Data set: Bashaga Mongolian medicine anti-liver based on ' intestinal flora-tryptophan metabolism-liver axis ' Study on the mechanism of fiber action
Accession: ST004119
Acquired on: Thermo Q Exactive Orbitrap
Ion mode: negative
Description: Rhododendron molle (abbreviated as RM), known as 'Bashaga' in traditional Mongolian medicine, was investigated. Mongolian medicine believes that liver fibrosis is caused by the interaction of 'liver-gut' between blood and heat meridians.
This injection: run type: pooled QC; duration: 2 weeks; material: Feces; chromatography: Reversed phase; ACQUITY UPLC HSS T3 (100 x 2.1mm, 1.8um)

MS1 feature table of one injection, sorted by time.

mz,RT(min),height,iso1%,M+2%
355.8495,9.41,2.1e4,-,-
173.9253,9.44,1.9e5,-,-
283.2279,9.44,1.8e5,-,-
192.9281,9.44,1.5e5,-,-
714.4708,9.44,6.6e4,-,-
218.8245,9.44,6.6e4,-,-
235.8197,9.44,5.8e4,-,-
481.3536,9.44,5.7e4,-,-
290.8538,9.44,4.6e4,-,-
494.7895,9.44,4.5e4,-,-
519.0722,9.44,4.5e4,-,-
497.3147,9.44,4.1e4,-,-
781.5606,9.44,3.6e4,-,-
198.8638,9.44,3.5e4,-,-
362.7836,9.44,3.2e4,-,-
404.8459,9.44,3.1e4,-,-
176.0345,9.44,2.9e4,-,-
484.7890,9.44,2.5e4,-,-
244.0042,9.44,2.4e4,-,-
238.8354,9.44,2.3e4,-,-
111.0187,9.44,2.2e4,-,-
106.0398,9.48,1.4e5,-,-
199.8503,9.48,1.1e5,-,-
447.3483,9.48,8.3e4,-,-
222.8404,9.48,6.1e4,-,-
253.7937,9.48,5.3e4,-,-
537.2444,9.48,4.5e4,-,-
569.1816,9.48,3.2e4,-,-
123.9008,9.48,3.2e4,-,-
313.8365,9.48,2.6e4,-,-
242.8872,9.48,2.6e4,-,-
356.2808,9.52,2.4e5,17,-
163.8964,9.52,9.6e4,-,-
435.3124,9.52,6.2e4,-,-
295.7361,9.52,5.3e4,-,-
420.8414,9.52,2.9e4,-,-
119.9063,9.55,4.2e4,-,-
605.4785,9.55,3.9e4,-,-
601.4108,9.55,2.2e4,-,-
227.9345,9.55,2.1e4,-,-
719.5095,9.59,2.5e5,35,-
433.3324,9.59,2.5e5,27,-
365.2299,9.59,1.9e5,-,-
593.3698,9.59,1.2e5,-,-
471.3475,9.59,8.9e4,-,-
453.2819,9.59,4.8e4,-,-
503.2108,9.59,4.6e4,-,-
509.3846,9.59,3.2e4,-,-
473.2885,9.62,3.3e5,-,-
455.3167,9.62,3.2e5,-,-
397.1685,9.62,3.0e5,-,-
427.2825,9.62,2.9e5,26,-
451.2005,9.62,2.5e5,-,-
436.1921,9.62,2.3e5,-,-
452.1869,9.62,1.9e5,-,-
488.1639,9.62,1.4e5,-,-
471.3254,9.62,8.0e4,-,-
301.0331,9.62,6.3e4,-,-
539.2991,9.62,5.7e4,-,-
533.3845,9.62,5.0e4,-,-
499.3467,9.62,4.9e4,-,-
543.3357,9.62,3.8e4,-,-
564.3385,9.66,4.5e5,32,-
471.3109,9.66,3.3e5,-,-
537.3200,9.66,3.1e5,40,-
553.1199,9.66,2.9e5,36,-
469.1897,9.66,2.9e5,-,-
498.1923,9.66,1.9e5,-,-
437.2365,9.66,1.5e5,-,-
136.8975,9.66,1.3e5,-,-
444.3115,9.66,8.4e4,-,-
521.2940,9.66,8.1e4,-,-
518.1046,9.66,7.9e4,-,-
430.1449,9.66,7.5e4,-,-
321.0433,9.66,7.2e4,-,-
451.1798,9.66,7.0e4,-,-
619.2780,9.66,3.9e4,-,-
452.2782,9.70,1.7e5,-,-
497.3295,9.70,9.3e4,-,-
612.3146,9.70,9.0e4,-,-
415.2843,9.70,4.7e4,-,-
148.9380,9.70,3.9e4,-,-
363.9099,9.70,2.7e4,-,-
555.2782,9.73,4.1e5,48,-
118.9256,9.73,2.6e5,-,-
498.3442,9.73,1.9e5,-,-
194.9235,9.73,6.6e4,-,-
603.4264,9.73,5.7e4,-,-
409.3321,9.73,4.9e4,-,-
339.1997,9.73,4.1e4,-,-
151.8886,9.73,2.3e4,-,-
371.1529,9.77,4.8e5,17,-
462.1204,9.77,4.5e5,32,-
396.1163,9.77,4.5e5,23,23
518.3728,9.77,3.6e5,-,-
528.4018,9.77,2.8e5,-,-
150.8885,9.77,2.7e5,-,-
356.2053,9.77,2.6e5,-,-
375.1481,9.77,2.6e5,-,-
138.8889,9.77,1.5e5,-,-
